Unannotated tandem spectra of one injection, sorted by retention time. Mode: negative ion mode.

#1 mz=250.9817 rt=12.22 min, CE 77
Peak m/z: 74.7992, 86.4860, 95.2598, 155.6413
I: 98, 100, 94, 95

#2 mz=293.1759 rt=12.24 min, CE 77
Peak m/z: 51.0078, 156.8201, 192.1156, 220.1467, 221.1550, 236.1066, 274.8802
I: 11, 9, 12, 69, 100, 60, 11

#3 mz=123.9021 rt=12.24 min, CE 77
Peak m/z: 51.3104, 58.6681, 60.3936, 64.3342, 94.0303, 123.9022
I: 9, 7, 8, 9, 15, 100

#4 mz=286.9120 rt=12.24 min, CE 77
Peak m/z: 50.8516, 57.1489, 66.5318, 74.5535, 77.1053, 89.7767, 138.6938, 165.4277, 231.2755, 232.9252
I: 32, 40, 40, 47, 36, 36, 36, 35, 42, 100

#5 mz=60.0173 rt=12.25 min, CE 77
Peak m/z: 60.0173
I: 100

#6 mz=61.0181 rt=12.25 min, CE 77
Peak m/z: 61.0181
I: 100

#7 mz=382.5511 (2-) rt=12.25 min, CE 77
Peak m/z: 106.6716, 145.1402, 153.8427, 399.3912
I: 81, 83, 100, 91

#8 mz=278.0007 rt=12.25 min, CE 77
Peak m/z: 59.5183, 86.2309, 97.3609, 128.7525, 149.8789, 269.3247
I: 80, 97, 75, 100, 78, 77

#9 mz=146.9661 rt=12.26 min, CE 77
Peak m/z: 61.9884
I: 100

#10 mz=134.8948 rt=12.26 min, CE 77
Peak m/z: 99.9259, 130.1255, 134.8948
I: 11, 1, 100

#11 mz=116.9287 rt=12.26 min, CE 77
Peak m/z: 73.0296, 99.0089, 99.9259, 116.9287
I: 50, 4, 38, 100

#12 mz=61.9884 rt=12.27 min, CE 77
Peak m/z: 45.9935, 61.9885
I: 7, 100

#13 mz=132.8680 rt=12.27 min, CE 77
Peak m/z: 71.0141, 89.0038, 115.0042, 132.8680
I: 12, 5, 23, 100

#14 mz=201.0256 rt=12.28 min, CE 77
Peak m/z: 59.0139, 72.0923, 157.0354, 168.2596
I: 100, 5, 5, 4

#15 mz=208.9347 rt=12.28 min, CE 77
Peak m/z: 50.1240, 50.9084, 85.5982, 100.1525, 105.6725, 106.4307, 122.9105, 136.5078, 200.1873
I: 74, 79, 90, 82, 100, 74, 75, 79, 73

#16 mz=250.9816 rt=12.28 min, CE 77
Peak m/z: 65.6839, 74.4556, 79.7072, 108.5870, 122.6967, 196.7634, 200.6938
I: 86, 93, 87, 95, 83, 95, 100

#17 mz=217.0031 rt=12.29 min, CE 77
Peak m/z: 59.0139, 174.9930, 217.0039
I: 100, 29, 11

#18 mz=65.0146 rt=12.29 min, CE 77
Peak m/z: 65.0146
I: 100

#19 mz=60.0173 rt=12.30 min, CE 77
Peak m/z: 60.0173
I: 100

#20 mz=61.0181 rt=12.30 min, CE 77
Peak m/z: 61.0182
I: 100

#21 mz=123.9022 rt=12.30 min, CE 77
Peak m/z: 52.0016, 71.8172, 94.0302, 123.9023
I: 8, 8, 9, 100

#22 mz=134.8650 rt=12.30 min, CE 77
Peak m/z: 42.0344, 99.9258, 134.8660
I: 5, 82, 100

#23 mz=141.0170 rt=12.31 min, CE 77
Peak m/z: 59.0139
I: 100

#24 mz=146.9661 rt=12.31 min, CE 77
Peak m/z: 45.9936, 61.9885
I: 4, 100

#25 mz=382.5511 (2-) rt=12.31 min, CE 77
Peak m/z: 134.0471, 171.6346, 206.0262, 209.2956, 315.6912, 330.9021, 350.8496
I: 100, 70, 58, 67, 61, 64, 57

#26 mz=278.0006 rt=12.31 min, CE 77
Peak m/z: 61.9884, 66.8270, 72.6246, 73.5027, 78.3232, 80.4695, 84.5269, 124.6527, 134.1004, 144.8538
I: 100, 80, 77, 91, 79, 89, 85, 77, 96, 82

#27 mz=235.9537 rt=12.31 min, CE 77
Peak m/z: 50.5339, 59.0140, 59.6865, 74.9141, 80.2800, 125.4366, 198.6028, 233.1973
I: 42, 100, 39, 43, 36, 40, 41, 42

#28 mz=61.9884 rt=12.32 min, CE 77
Peak m/z: 45.9935, 61.9884
I: 7, 100

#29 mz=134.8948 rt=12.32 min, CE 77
Peak m/z: 99.9260, 106.8698, 134.8949
I: 15, 1, 100

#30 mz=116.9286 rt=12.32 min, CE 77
Peak m/z: 73.0296, 99.0092, 99.9259, 116.9288
I: 49, 3, 32, 100

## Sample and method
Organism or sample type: Escherichia coli
Instrument: Thermo Orbitrap Exploris 240
Dose: 4x MIC
Material: bacterial cell pellet
Strain: clinical isolate
Time: 2 h
Sample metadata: treatment: 4MIC CZA - 0MIC TGC; sample source: E coli bacteria medium supernatant
Study: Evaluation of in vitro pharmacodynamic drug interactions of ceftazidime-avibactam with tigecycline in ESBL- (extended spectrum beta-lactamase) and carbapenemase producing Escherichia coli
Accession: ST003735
